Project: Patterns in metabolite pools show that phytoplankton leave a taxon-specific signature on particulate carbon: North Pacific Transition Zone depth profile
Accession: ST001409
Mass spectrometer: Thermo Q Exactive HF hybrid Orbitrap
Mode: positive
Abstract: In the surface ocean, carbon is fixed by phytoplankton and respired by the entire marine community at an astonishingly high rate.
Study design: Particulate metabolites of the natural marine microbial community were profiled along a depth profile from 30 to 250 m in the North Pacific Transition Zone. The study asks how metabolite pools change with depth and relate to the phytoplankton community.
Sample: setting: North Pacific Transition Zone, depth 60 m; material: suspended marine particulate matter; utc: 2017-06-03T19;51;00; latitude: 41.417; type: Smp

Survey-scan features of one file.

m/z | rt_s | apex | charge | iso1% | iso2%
84.064 | 328 | 5.4e5 | - | - | -
61.040 | 331 | 8.1e5 | - | - | -
166.086 | 332 | 2.9e6 | 1 | 10 | -
120.081 | 332 | 2.0e6 | - | - | -
83.061 | 335 | 1.0e7 | - | - | -
94.066 | 335 | 9.8e5 | - | - | -
138.055 | 336 | 1.1e8 | 1 | 8 | -
139.052 | 336 | 4.5e5 | 1 | 8 | -
109.076 | 338 | 4.6e5 | - | - | -
174.022 | 338 | 3.4e5 | - | - | -
61.040 | 342 | 1.0e6 | - | - | -
165.008 | 342 | 4.1e5 | - | - | -
324.846 | 343 | 6.6e6 | 1 | 6 | 43
322.847 | 343 | 5.1e6 | 1 | 5 | -
413.778 | 343 | 1.4e6 | 1 | 8 | 70
442.869 | 343 | 7.5e5 | - | - | -
411.780 | 343 | 7.3e5 | 1 | 10 | -
125.082 | 343 | 6.2e5 | - | - | -
194.886 | 343 | 4.9e5 | - | - | -
328.842 | 343 | 4.4e5 | - | - | -
502.711 | 343 | 3.1e5 | - | - | -
144.982 | 344 | 2.2e7 | 1 | 4 | 46
233.915 | 344 | 1.7e7 | 1 | 5 | 88
353.936 | 344 | 3.8e6 | 1 | 5 | 43
237.911 | 344 | 3.3e6 | - | - | -
444.867 | 344 | 6.6e5 | - | - | -
192.888 | 344 | 5.3e5 | - | - | -
219.899 | 344 | 4.0e5 | - | - | -
221.897 | 344 | 3.5e5 | - | - | -
417.775 | 344 | 3.0e5 | - | - | -
103.956 | 345 | 4.1e5 | - | - | -
61.040 | 348 | 1.2e6 | - | - | -
118.123 | 354 | 3.9e5 | - | - | -
116.144 | 362 | 1.9e6 | - | - | -
137.046 | 362 | 1.0e6 | - | - | -
84.064 | 363 | 4.5e5 | - | - | -
125.082 | 365 | 6.1e5 | - | - | -
98.072 | 365 | 5.1e5 | - | - | -
125.071 | 381 | 8.8e5 | - | - | -
101.071 | 381 | 8.7e5 | - | - | -
155.081 | 382 | 1.2e6 | 1 | 8 | -
137.046 | 389 | 2.4e6 | - | - | -
150.077 | 390 | 1.3e6 | 1 | 6 | -
126.103 | 395 | 3.1e5 | - | - | -
112.051 | 396 | 2.3e6 | 1 | 5 | -
109.076 | 396 | 5.5e5 | - | - | -
228.098 | 396 | 3.7e5 | - | - | -
94.046 | 399 | 5.8e5 | - | - | -
144.102 | 403 | 9.7e6 | 1 | 8 | -
212.139 | 404 | 6.2e5 | 1 | 12 | -
219.170 | 405 | 1.0e6 | 1 | 12 | -
109.076 | 406 | 4.3e5 | 1 | 14 | -
656.253 | 407 | 3.6e5 | - | - | -
401.125 | 409 | 1.1e7 | 1 | 8 | 1
124.087 | 409 | 1.3e6 | - | - | -
463.046 | 409 | 8.5e5 | - | - | -
429.005 | 409 | 5.3e5 | - | - | -
269.955 | 409 | 3.5e5 | - | - | -
132.102 | 410 | 8.2e6 | 1 | 7 | -
490.057 | 410 | 1.5e6 | - | - | -
492.056 | 410 | 7.6e5 | - | - | -
445.166 | 410 | 7.0e5 | - | - | -
207.170 | 410 | 7.0e5 | 1 | 9 | -
326.056 | 410 | 5.2e5 | - | - | -
193.155 | 410 | 2.9e5 | - | - | -
206.035 | 411 | 4.4e5 | - | - | -
78.081 | 412 | 4.8e5 | - | - | -
152.141 | 413 | 5.1e5 | - | - | -
151.144 | 414 | 7.1e7 | 1 | 6 | -
179.024 | 414 | 1.0e6 | 1 | 7 | 47
213.066 | 414 | 5.1e5 | - | - | -
267.957 | 414 | 4.0e5 | - | - | -
240.077 | 414 | 3.2e5 | - | - | -
76.076 | 415 | 2.1e8 | 1 | 3 | -
77.073 | 415 | 8.4e5 | - | - | -
234.077 | 416 | 1.2e6 | - | - | -
184.064 | 416 | 5.7e5 | - | - | -
465.045 | 416 | 3.5e5 | - | - | -
112.051 | 419 | 6.5e6 | 1 | 4 | -
285.144 | 423 | 3.5e5 | - | - | -
112.087 | 424 | 4.6e6 | - | - | -
157.097 | 424 | 1.3e6 | 1 | 9 | -
160.097 | 424 | 5.1e5 | 1 | 9 | -
106.087 | 425 | 1.6e6 | - | - | -
162.113 | 428 | 8.4e5 | - | - | -
88.076 | 428 | 5.0e5 | - | - | -
95.061 | 429 | 8.9e6 | 1 | 6 | -
152.071 | 429 | 1.7e6 | 1 | 10 | -
111.056 | 432 | 4.6e5 | - | - | -
126.066 | 433 | 1.3e6 | 1 | 7 | -
104.071 | 433 | 1.3e6 | 1 | 6 | -
61.040 | 433 | 1.0e6 | - | - | -
150.058 | 434 | 8.8e5 | 1 | 8 | -
113.091 | 434 | 3.1e5 | - | - | -
86.097 | 436 | 1.1e6 | - | - | -
153.077 | 437 | 1.4e6 | - | - | -
94.046 | 437 | 1.0e6 | - | - | -
136.051 | 437 | 3.3e5 | - | - | -
133.099 | 437 | 6.5e5 | - | - | -
96.064 | 437 | 4.6e5 | - | - | -
442.869 | 440 | 3.5e5 | - | - | -
235.913 | 441 | 3.2e6 | - | - | -
124.087 | 441 | 1.8e6 | - | - | -
179.005 | 441 | 5.5e5 | - | - | -
76.076 | 443 | 1.7e6 | - | - | -
423.183 | 445 | 9.4e5 | 1 | 19 | 13
120.093 | 445 | 7.6e5 | - | - | -
117.756 | 445 | 7.4e5 | - | - | -
118.418 | 445 | 7.0e5 | - | - | -
118.181 | 445 | 3.8e5 | - | - | -
140.068 | 446 | 3.0e5 | - | - | -
176.139 | 448 | 3.4e5 | - | - | -
235.165 | 449 | 1.3e6 | 1 | 13 | -
237.911 | 449 | 7.9e5 | - | - | -
322.848 | 449 | 4.1e5 | - | - | -
118.086 | 450 | 6.5e8 | 1 | 6 | -
141.066 | 450 | 4.3e6 | 1 | 8 | -
233.915 | 450 | 3.7e6 | - | - | -
119.083 | 450 | 2.5e6 | - | - | -
186.124 | 451 | 1.8e6 | - | - | -
204.123 | 451 | 1.1e6 | - | - | -
324.846 | 451 | 5.1e5 | - | - | -
130.159 | 451 | 4.6e5 | - | - | -
196.075 | 451 | 4.3e5 | - | - | -
118.154 | 452 | 7.2e5 | - | - | -
118.020 | 452 | 3.8e5 | - | - | -
242.150 | 453 | 3.0e5 | - | - | -
63.064 | 455 | 2.9e5 | - | - | -
152.057 | 458 | 4.0e5 | - | - | -
157.097 | 458 | 2.9e5 | - | - | -
188.071 | 464 | 6.0e5 | 1 | 14 | -
99.056 | 466 | 7.5e5 | - | - | -
205.097 | 467 | 7.3e5 | - | - | -
139.143 | 467 | 3.6e5 | - | - | -
84.081 | 468 | 8.4e5 | - | - | -
92.037 | 472 | 3.3e5 | - | - | -
273.148 | 473 | 1.2e6 | - | - | -
160.097 | 473 | 4.1e5 | 1 | 13 | -
137.046 | 475 | 5.0e5 | - | - | -
84.064 | 476 | 4.6e5 | - | - | -
94.066 | 476 | 4.0e5 | - | - | -
62.061 | 478 | 9.6e6 | - | - | -
138.055 | 480 | 7.4e7 | 1 | 8 | -
175.108 | 480 | 2.3e6 | 1 | 8 | -
158.081 | 480 | 8.0e5 | 1 | 9 | -
275.091 | 480 | 5.1e5 | 1 | 19 | 19
94.066 | 482 | 4.3e5 | - | - | -
84.081 | 484 | 7.8e5 | - | - | -
125.082 | 485 | 4.5e5 | - | - | -
353.936 | 486 | 2.1e6 | - | - | -
355.934 | 486 | 9.4e5 | - | - | -
101.071 | 488 | 6.9e5 | - | - | -
338.342 | 489 | 4.0e5 | - | - | -
112.051 | 492 | 6.6e5 | - | - | -
244.093 | 492 | 3.2e5 | - | - | -
104.071 | 493 | 1.5e6 | - | - | -
122.081 | 494 | 1.7e6 | 1 | 5 | -
143.082 | 495 | 4.9e6 | - | - | -
61.040 | 495 | 1.5e6 | - | - | -
97.076 | 497 | 5.8e5 | 1 | 7 | -
144.085 | 498 | 3.4e5 | - | - | -
125.082 | 500 | 4.1e5 | - | - | -
171.113 | 501 | 5.1e6 | 1 | 9 | -
176.092 | 501 | 7.1e5 | 1 | 8 | -
174.112 | 501 | 3.2e5 | - | - | -
162.112 | 502 | 7.3e6 | - | - | -
209.092 | 502 | 8.0e5 | - | - | -
129.102 | 502 | 3.4e5 | - | - | -
125.107 | 502 | 3.2e5 | - | - | -
72.081 | 503 | 6.0e5 | - | - | -
111.092 | 504 | 8.5e5 | 1 | 7 | -
157.097 | 505 | 1.1e7 | 1 | 8 | -
152.057 | 505 | 1.0e7 | 1 | 5 | -
163.116 | 505 | 5.6e5 | - | - | -
88.076 | 508 | 3.9e5 | - | - | -
241.030 | 508 | 6.6e5 | 1 | 9 | 38
168.069 | 509 | 7.9e5 | 1 | 7 | 5
106.087 | 509 | 6.9e5 | - | - | -
126.137 | 511 | 4.5e5 | - | - | -
121.032 | 512 | 6.8e6 | 1 | 4 | 5
148.097 | 512 | 2.6e6 | 1 | 7 | -
146.118 | 512 | 5.2e5 | - | - | -
116.985 | 513 | 6.5e5 | - | - | -
605.744 | 513 | 5.1e5 | - | - | -
283.907 | 515 | 6.0e5 | 1 | 14 | 59
310.890 | 515 | 4.7e5 | - | - | -
603.746 | 515 | 3.7e5 | - | - | -
607.742 | 515 | 3.6e5 | - | - | -
236.149 | 516 | 1.4e6 | 1 | 10 | -
114.987 | 516 | 6.3e5 | - | - | -
312.888 | 516 | 5.0e5 | - | - | -
173.092 | 518 | 4.1e5 | - | - | -
147.047 | 518 | 3.5e5 | - | - | -
160.097 | 520 | 6.9e6 | 1 | 8 | -
180.102 | 521 | 4.0e6 | 1 | 10 | -
143.082 | 521 | 3.4e6 | - | - | -
166.086 | 521 | 2.5e6 | 1 | 10 | -
225.982 | 524 | 1.4e6 | - | - | -
227.980 | 525 | 1.6e6 | - | - | -
130.086 | 526 | 3.5e5 | - | - | -
198.124 | 534 | 4.4e6 | 1 | 9 | -
154.134 | 534 | 7.8e5 | - | - | -
88.076 | 537 | 4.1e5 | - | - | -
237.911 | 537 | 3.2e5 | - | - | -
144.982 | 538 | 8.6e6 | 1 | 4 | 46
233.915 | 538 | 1.8e6 | 1 | 6 | 88
178.107 | 538 | 3.8e5 | - | - | -
122.108 | 538 | 3.3e5 | - | - | -
151.035 | 539 | 5.0e5 | 1 | 15 | -
164.067 | 540 | 8.7e6 | 1 | 4 | 15
353.936 | 540 | 2.1e6 | 1 | 5 | 43
141.051 | 540 | 8.8e5 | - | - | -
109.076 | 540 | 6.1e5 | - | - | -
139.018 | 540 | 5.8e5 | - | - | -
275.091 | 540 | 4.6e5 | 1 | 17 | 15
155.081 | 541 | 5.8e7 | 1 | 8 | -
156.079 | 541 | 3.8e5 | - | - | -
165.067 | 542 | 9.2e5 | 1 | 10 | 9
116.071 | 543 | 1.3e7 | 1 | 6 | -
123.041 | 543 | 6.4e6 | 1 | 12 | 14
70.066 | 543 | 1.0e6 | 1 | 5 | -
194.085 | 543 | 6.4e5 | - | - | -
166.046 | 543 | 3.7e5 | - | - | -
366.051 | 543 | 3.1e5 | - | - | -
282.279 | 543 | 2.9e5 | - | - | -
122.108 | 545 | 1.1e6 | - | - | -
77.110 | 545 | 3.0e5 | - | - | -
123.115 | 546 | 4.4e6 | 1 | 6 | -
121.102 | 546 | 2.9e5 | - | - | -
312.041 | 547 | 8.5e5 | 1 | 5 | -
273.148 | 547 | 4.8e5 | - | - | -
250.988 | 550 | 5.6e6 | 1 | 2 | -
158.118 | 550 | 4.1e5 | 1 | 10 | -
268.014 | 551 | 7.0e5 | - | - | -
61.040 | 553 | 1.3e6 | - | - | -
122.108 | 553 | 6.2e5 | - | - | -
114.559 | 555 | 4.7e5 | - | - | -
143.082 | 556 | 2.2e6 | - | - | -
114.092 | 556 | 4.1e5 | - | - | -
160.133 | 557 | 3.8e5 | - | - | -
141.051 | 563 | 6.3e5 | - | - | -
139.050 | 564 | 3.9e5 | - | - | -
118.086 | 565 | 4.0e7 | 1 | 6 | -
155.081 | 565 | 1.8e7 | 1 | 7 | -
138.055 | 565 | 4.5e6 | - | - | -
152.071 | 565 | 1.6e6 | 1 | 8 | -
101.071 | 565 | 1.6e6 | - | - | -
160.097 | 565 | 1.2e6 | - | - | -
157.097 | 565 | 1.2e6 | - | - | -
90.092 | 565 | 1.2e6 | 1 | 5 | -
123.115 | 565 | 1.0e6 | - | - | -
98.072 | 565 | 8.8e5 | - | - | -
162.112 | 565 | 8.7e5 | - | - | -
152.057 | 565 | 8.0e5 | - | - | -
198.124 | 565 | 7.3e5 | - | - | -
129.102 | 565 | 7.0e5 | 1 | 6 | -
180.102 | 565 | 6.8e5 | - | - | -
87.092 | 565 | 6.8e5 | - | - | -
76.076 | 565 | 6.3e5 | - | - | -
144.102 | 565 | 6.1e5 | 1 | 7 | -
110.072 | 565 | 5.8e5 | - | - | -
117.066 | 565 | 5.7e5 | - | - | -
148.097 | 565 | 5.2e5 | - | - | -
213.123 | 565 | 5.1e5 | - | - | -
102.067 | 565 | 4.9e5 | - | - | -
88.076 | 565 | 4.8e5 | - | - | -
73.077 | 565 | 4.6e5 | - | - | -
214.099 | 565 | 4.1e5 | - | - | -
75.056 | 565 | 3.9e5 | - | - | -
103.087 | 565 | 3.8e5 | - | - | -
126.103 | 565 | 3.8e5 | - | - | -
89.071 | 565 | 3.7e5 | - | - | -
231.134 | 565 | 3.5e5 | 1 | 13 | -
113.108 | 565 | 3.3e5 | - | - | -
222.112 | 565 | 3.2e5 | - | - | -
140.082 | 565 | 3.0e5 | - | - | -
187.144 | 565 | 2.9e5 | 1 | 9 | -
116.071 | 566 | 3.5e6 | 1 | 5 | -
95.044 | 567 | 2.9e5 | - | - | -
97.076 | 569 | 3.1e5 | - | - | -
123.115 | 570 | 9.0e5 | - | - | -
148.043 | 580 | 4.7e5 | - | - | -
166.086 | 581 | 1.4e6 | - | - | -
182.081 | 587 | 8.6e5 | 1 | 11 | -
137.051 | 587 | 3.8e5 | - | - | -
133.099 | 587 | 3.3e5 | - | - | -
132.102 | 588 | 7.8e7 | 1 | 7 | -
102.128 | 591 | 3.9e6 | - | - | -
146.118 | 592 | 6.8e6 | 1 | 7 | -
160.097 | 592 | 8.3e5 | - | - | -
84.064 | 595 | 3.9e5 | - | - | -
190.144 | 597 | 7.1e5 | 1 | 10 | -
132.102 | 600 | 3.4e7 | 1 | 6 | -
155.081 | 600 | 6.9e6 | - | - | -
138.055 | 600 | 3.1e6 | - | - | -
74.097 | 600 | 3.0e6 | - | - | -
87.092 | 600 | 2.1e6 | - | - | -
101.071 | 600 | 2.0e6 | - | - | -
119.090 | 600 | 1.5e6 | 1 | 5 | -
194.118 | 600 | 1.1e6 | - | - | -
97.076 | 600 | 9.5e5 | - | - | -
111.092 | 600 | 9.4e5 | - | - | -
73.077 | 600 | 8.9e5 | - | - | -
98.072 | 600 | 8.9e5 | - | - | -
76.076 | 600 | 8.2e5 | - | - | -
166.086 | 600 | 7.4e5 | - | - | -
104.071 | 600 | 6.1e5 | - | - | -
157.097 | 600 | 6.1e5 | - | - | -
103.087 | 600 | 5.6e5 | - | - | -
126.103 | 600 | 5.4e5 | - | - | -
85.077 | 600 | 4.8e5 | - | - | -
102.067 | 600 | 4.4e5 | - | - | -
140.082 | 600 | 4.3e5 | - | - | -
144.102 | 600 | 4.0e5 | - | - | -
180.102 | 600 | 3.7e5 | - | - | -
111.056 | 600 | 3.1e5 | - | - | -
88.064 | 600 | 3.0e5 | - | - | -
89.071 | 600 | 3.0e5 | - | - | -
116.071 | 600 | 3.0e5 | - | - | -
127.087 | 600 | 3.0e5 | - | - | -
162.112 | 603 | 1.0e7 | 1 | 7 | -
136.047 | 604 | 1.1e6 | - | - | -
63.027 | 605 | 4.9e5 | - | - | -
135.047 | 606 | 1.4e8 | 1 | 5 | 5
160.133 | 606 | 5.1e5 | 1 | 12 | -
161.092 | 606 | 3.7e5 | - | - | -
146.118 | 608 | 1.5e7 | 1 | 8 | -
129.066 | 608 | 6.0e6 | 1 | 5 | -
178.123 | 609 | 8.1e5 | 1 | 12 | -
236.149 | 615 | 1.2e6 | 1 | 12 | -
84.081 | 618 | 6.5e5 | 1 | 9 | -
212.095 | 619 | 6.0e7 | 1 | 7 | 1
193.089 | 619 | 1.1e6 | 1 | 9 | -
116.118 | 621 | 3.7e5 | - | - | -
195.076 | 623 | 3.1e6 | 1 | 10 | -
132.102 | 625 | 4.6e5 | - | - | -
272.134 | 625 | 3.9e5 | 1 | 11 | -
88.113 | 630 | 9.6e6 | 1 | 5 | -
148.106 | 631 | 9.6e5 | 1 | 12 | -
158.118 | 631 | 2.9e5 | - | - | -
90.092 | 632 | 4.5e5 | - | - | -
134.081 | 632 | 3.7e5 | - | - | -
90.055 | 635 | 5.7e5 | - | - | -
176.128 | 638 | 9.6e6 | 1 | 8 | 1
189.076 | 638 | 3.2e5 | 1 | 11 | -
192.123 | 643 | 3.3e5 | - | - | -
175.108 | 646 | 5.7e5 | 1 | 9 | -
446.054 | 647 | 1.8e6 | 1 | 25 | 57
556.054 | 647 | 7.9e5 | 1 | 42 | 21
311.548 | 647 | 3.4e5 | - | - | -
252.144 | 649 | 1.6e6 | 1 | 10 | -
721.055 | 649 | 1.1e6 | - | - | -
395.047 | 649 | 3.9e5 | - | - | -
312.547 | 649 | 3.5e5 | - | - | -
365.550 | 649 | 3.5e5 | - | - | -
554.057 | 650 | 2.3e6 | - | - | -
444.057 | 650 | 1.4e6 | 1 | 41 | -
874.073 | 650 | 1.1e6 | 1 | 77 | 57
391.053 | 650 | 7.7e5 | - | - | -
418.553 | 650 | 6.5e5 | - | - | -
419.552 | 650 | 6.0e5 | - | - | -
339.048 | 650 | 5.5e5 | - | - | -
417.555 | 650 | 5.2e5 | - | - | -
604.065 | 650 | 4.9e5 | - | - | -
283.050 | 650 | 4.8e5 | - | - | -
420.550 | 650 | 4.2e5 | - | - | -
450.048 | 650 | 3.8e5 | - | - | -
549.065 | 650 | 3.7e5 | - | - | -
364.552 | 650 | 3.3e5 | - | - | -
603.066 | 650 | 3.3e5 | - | - | -
337.051 | 650 | 3.0e5 | - | - | -
340.047 | 651 | 2.2e6 | - | - | -
555.056 | 651 | 1.4e6 | - | - | -
550.063 | 651 | 1.1e6 | - | - | -
499.057 | 651 | 9.7e5 | 1 | 11 | -
342.044 | 651 | 8.6e5 | - | - | -
393.050 | 651 | 7.9e5 | - | - | -
552.559 | 651 | 3.1e5 | - | - | -
713.066 | 652 | 2.0e7 | 1 | 15 | 78
711.069 | 652 | 1.6e7 | 1 | 17 | -
717.061 | 652 | 8.8e6 | 1 | 8 | -
709.073 | 652 | 8.1e6 | 1 | 15 | -
74.097 | 652 | 3.8e6 | 1 | 5 | -
338.050 | 652 | 2.9e6 | - | - | -
552.060 | 652 | 2.8e6 | - | - | -
553.059 | 652 | 2.7e6 | - | - | -
551.062 | 652 | 2.0e6 | - | - | -
707.076 | 652 | 1.9e6 | 1 | 10 | -
336.053 | 652 | 1.3e6 | - | - | -
873.075 | 652 | 1.1e6 | - | - | -
207.135 | 652 | 1.0e6 | - | - | -
605.063 | 652 | 9.7e5 | - | - | -
607.060 | 652 | 8.7e5 | 1 | 62 | -
872.076 | 652 | 8.3e5 | - | - | -
285.047 | 652 | 8.0e5 | - | - | -
606.062 | 652 | 7.7e5 | - | - | -
871.078 | 652 | 7.5e5 | - | - | -
186.160 | 652 | 6.4e5 | - | - | -
287.044 | 652 | 5.3e5 | - | - | -
442.060 | 652 | 4.9e5 | - | - | -
